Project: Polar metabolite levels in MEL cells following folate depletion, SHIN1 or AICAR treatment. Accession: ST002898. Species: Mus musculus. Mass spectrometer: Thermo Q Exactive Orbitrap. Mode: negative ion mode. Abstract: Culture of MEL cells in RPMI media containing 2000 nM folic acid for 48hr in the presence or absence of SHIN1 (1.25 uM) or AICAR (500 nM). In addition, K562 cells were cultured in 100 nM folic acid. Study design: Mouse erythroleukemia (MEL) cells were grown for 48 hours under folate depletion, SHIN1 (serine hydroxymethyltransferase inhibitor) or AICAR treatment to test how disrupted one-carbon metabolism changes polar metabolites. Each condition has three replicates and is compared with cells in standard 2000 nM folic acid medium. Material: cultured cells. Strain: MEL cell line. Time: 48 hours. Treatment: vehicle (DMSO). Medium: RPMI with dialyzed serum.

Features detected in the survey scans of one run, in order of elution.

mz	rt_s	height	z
232.924	3	8.8e4	-
94.993	11	7.0e4	-
128.035	12	2.3e5	-
135.030	14	7.9e5	-
105.019	18	3.4e5	-
116.928	21	3.4e5	-
94.993	23	7.1e4	-
105.019	24	3.5e5	-
76.970	26	3.3e5	-
116.928	29	2.9e5	-
146.966	37	8.9e4	-
117.019	38	1.8e5	-
135.971	41	1.7e5	-
76.970	49	3.4e5	-
95.980	49	2.5e5	-
100.985	59	5.6e5	-
96.977	62	1.7e5	-
95.980	64	2.6e5	-
94.993	64	7.1e4	-
116.959	74	1.5e5	-
95.980	77	2.5e5	-
128.035	83	2.1e5	-
76.970	86	3.4e5	-
135.971	94	1.8e5	-
865.506	98	5.2e5	1
745.504	98	4.8e5	1
793.505	98	2.9e5	1
771.521	98	2.3e5	1
791.490	98	2.1e5	1
817.505	98	1.3e5	1
797.537	98	1.2e5	1
795.519	98	1.1e5	1
843.522	98	9.6e4	1
769.506	98	8.7e4	1
799.551	98	8.4e4	1
580.364	98	6.8e4	2
567.356	98	6.3e4	2
845.534	98	5.9e4	-
887.567	100	8.5e5	1
945.358	100	6.5e5	1
760.517	100	6.3e5	1
909.552	100	6.1e5	1
911.567	100	5.7e5	1
786.532	100	5.4e5	1
808.515	100	5.4e5	1
834.529	100	4.6e5	-
835.535	100	4.4e5	1
833.519	100	3.9e5	-
782.501	100	3.6e5	1
806.501	100	3.3e5	1
784.516	100	3.2e5	1
810.533	100	3.2e5	1
832.515	100	3.1e5	-
465.304	100	2.7e5	1
881.522	100	2.2e5	1
907.536	100	2.0e5	1
719.489	100	1.7e5	-
812.548	100	1.6e5	1
463.264	100	1.1e5	2
403.753	100	1.0e5	2
404.760	100	9.4e4	-
890.588	100	9.1e4	-
391.752	100	9.0e4	-
415.753	100	7.4e4	2
780.485	100	7.2e4	1
903.561	100	7.2e4	-
855.506	100	7.1e4	1
873.553	100	7.0e4	-
789.527	100	6.9e4	-
581.371	100	6.4e4	2
462.256	100	6.0e4	-
732.484	101	4.4e5	1
758.501	101	3.9e5	1
859.537	101	3.7e5	1
857.522	101	2.3e5	1
379.753	101	1.7e5	2
736.495	101	1.6e5	1
720.497	101	1.3e5	1
416.760	101	9.9e4	2
393.373	101	8.6e4	-
390.745	101	7.1e4	-
875.568	101	6.3e4	-
861.553	103	7.4e5	1
473.282	103	3.9e5	1
697.293	103	2.1e5	1
684.265	103	1.6e5	1
712.295	103	1.4e5	1
713.012	103	1.3e5	-
339.327	103	1.2e5	-
800.991	103	1.1e5	-
656.231	103	8.4e4	-
894.588	103	8.2e4	-
339.200	104	6.3e5	1
764.523	104	5.4e5	1
863.567	104	3.7e5	-
337.205	104	3.5e5	1
365.342	104	3.0e5	1
889.581	104	2.3e5	-
367.358	104	2.3e5	1
381.231	104	2.3e5	-
